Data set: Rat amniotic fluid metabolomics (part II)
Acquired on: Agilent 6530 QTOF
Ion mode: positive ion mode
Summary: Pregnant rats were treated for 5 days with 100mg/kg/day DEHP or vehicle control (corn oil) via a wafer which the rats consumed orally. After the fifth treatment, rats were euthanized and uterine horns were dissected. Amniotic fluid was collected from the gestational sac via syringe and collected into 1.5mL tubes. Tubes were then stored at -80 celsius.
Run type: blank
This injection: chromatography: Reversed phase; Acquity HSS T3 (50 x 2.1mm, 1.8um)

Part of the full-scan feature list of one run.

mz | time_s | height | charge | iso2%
467.277 | 1297 | 1.2e4 | - | -
445.297 | 1297 | 6.5e3 | 1 | -
255.231 | 1297 | 5.4e3 | - | -
477.257 | 1297 | 1.4e4 | 1 | -
317.209 | 1297 | 9.7e3 | 1 | -
431.252 | 1297 | 8.3e3 | - | -
311.197 | 1297 | 4.8e3 | - | -
297.237 | 1297 | 4.3e3 | - | -
414.355 | 1297 | 3.8e3 | - | -
295.225 | 1298 | 2.6e4 | 1 | -
277.215 | 1298 | 1.4e4 | 1 | -
322.270 | 1298 | 7.2e3 | - | -
323.255 | 1298 | 6.8e3 | - | -
476.368 | 1298 | 5.7e3 | - | -
313.236 | 1298 | 5.5e3 | - | -
369.160 | 1298 | 5.3e3 | - | -
337.108 | 1298 | 4.3e3 | - | -
281.214 | 1298 | 7.3e3 | - | -
500.280 | 1298 | 7.0e3 | - | -
304.235 | 1298 | 5.4e3 | - | -
176.097 | 1298 | 4.6e3 | - | -
196.609 | 1298 | 4.0e3 | 2 | -
422.755 | 1299 | 3.9e3 | 2 | -
263.134 | 1300 | 1.2e4 | 1 | -
552.204 | 1300 | 6.3e3 | - | -
304.158 | 1300 | 4.3e3 | - | -
551.194 | 1300 | 1.9e4 | - | -
315.194 | 1300 | 1.0e4 | - | -
452.373 | 1301 | 9.5e3 | - | -
529.212 | 1301 | 5.5e3 | - | -
351.245 | 1301 | 4.7e3 | - | -
140.962 | 1301 | 4.1e3 | - | -
347.221 | 1301 | 3.7e3 | - | -
345.239 | 1301 | 4.3e3 | - | -
249.184 | 1302 | 3.6e3 | - | -
332.280 | 1302 | 1.1e4 | - | -
322.268 | 1302 | 6.2e3 | - | -
429.294 | 1302 | 6.0e3 | 1 | -
511.323 | 1302 | 5.9e3 | - | -
293.221 | 1302 | 5.9e3 | - | -
397.304 | 1302 | 4.1e3 | - | -
183.602 | 1303 | 2.3e4 | 2 | -
256.085 | 1303 | 1.9e4 | - | -
215.059 | 1303 | 1.9e4 | 1 | -
287.221 | 1303 | 1.8e4 | 1 | -
304.247 | 1303 | 1.6e4 | - | -
69.070 | 1303 | 1.5e4 | - | -
325.181 | 1303 | 9.9e3 | - | -
204.115 | 1303 | 9.1e3 | 2 | -
306.198 | 1303 | 8.5e3 | 2 | -
318.263 | 1303 | 7.8e3 | - | -
389.151 | 1303 | 7.2e3 | - | -
168.030 | 1303 | 5.9e3 | - | -
168.098 | 1303 | 4.9e3 | - | -
312.208 | 1303 | 3.8e3 | - | -
431.251 | 1303 | 2.0e4 | 1 | -
236.641 | 1303 | 1.7e4 | 2 | -
256.087 | 1303 | 1.6e4 | - | -
297.242 | 1303 | 1.0e4 | - | -
484.320 | 1303 | 7.8e3 | - | -
227.636 | 1303 | 7.5e3 | - | -
412.274 | 1303 | 6.5e3 | 2 | -
490.263 | 1303 | 5.8e3 | - | -
359.737 | 1303 | 4.1e3 | - | -
701.495 | 1303 | 3.7e3 | - | -
474.787 | 1304 | 9.9e3 | 2 | -
421.747 | 1304 | 7.7e3 | - | -
369.383 | 1304 | 6.2e3 | 1 | -
807.574 | 1304 | 5.5e3 | 1 | -
375.287 | 1304 | 5.1e3 | - | -
602.278 | 1304 | 4.3e3 | 1 | -
292.158 | 1304 | 3.8e3 | - | -
287.628 | 1304 | 4.9e3 | - | -
631.423 | 1305 | 6.1e3 | - | -
486.785 | 1305 | 5.6e3 | - | -
487.297 | 1305 | 4.9e3 | - | -
293.216 | 1305 | 4.9e3 | - | -
438.309 | 1305 | 3.8e3 | - | -
455.323 | 1305 | 1.4e4 | 1 | 18
247.146 | 1305 | 8.4e3 | 2 | -
365.215 | 1305 | 6.5e3 | - | -
450.756 | 1305 | 5.7e3 | - | -
161.098 | 1305 | 5.5e3 | - | -
583.262 | 1305 | 4.6e3 | 1 | -
367.226 | 1306 | 2.8e4 | 1 | -
477.317 | 1306 | 2.5e4 | 1 | -
285.139 | 1306 | 2.1e4 | - | -
439.310 | 1306 | 1.8e4 | 1 | -
476.280 | 1306 | 1.4e4 | - | -
327.152 | 1306 | 1.2e4 | 1 | -
561.300 | 1306 | 1.2e4 | 2 | -
298.136 | 1306 | 1.2e4 | 1 | -
327.232 | 1306 | 1.1e4 | 1 | -
140.583 | 1306 | 1.0e4 | - | -
549.301 | 1306 | 1.0e4 | 2 | -
299.627 | 1306 | 8.0e3 | - | -
409.704 | 1306 | 7.1e3 | 2 | -
296.132 | 1306 | 7.1e3 | - | -
300.129 | 1306 | 6.5e3 | - | -
326.167 | 1306 | 6.4e3 | - | -
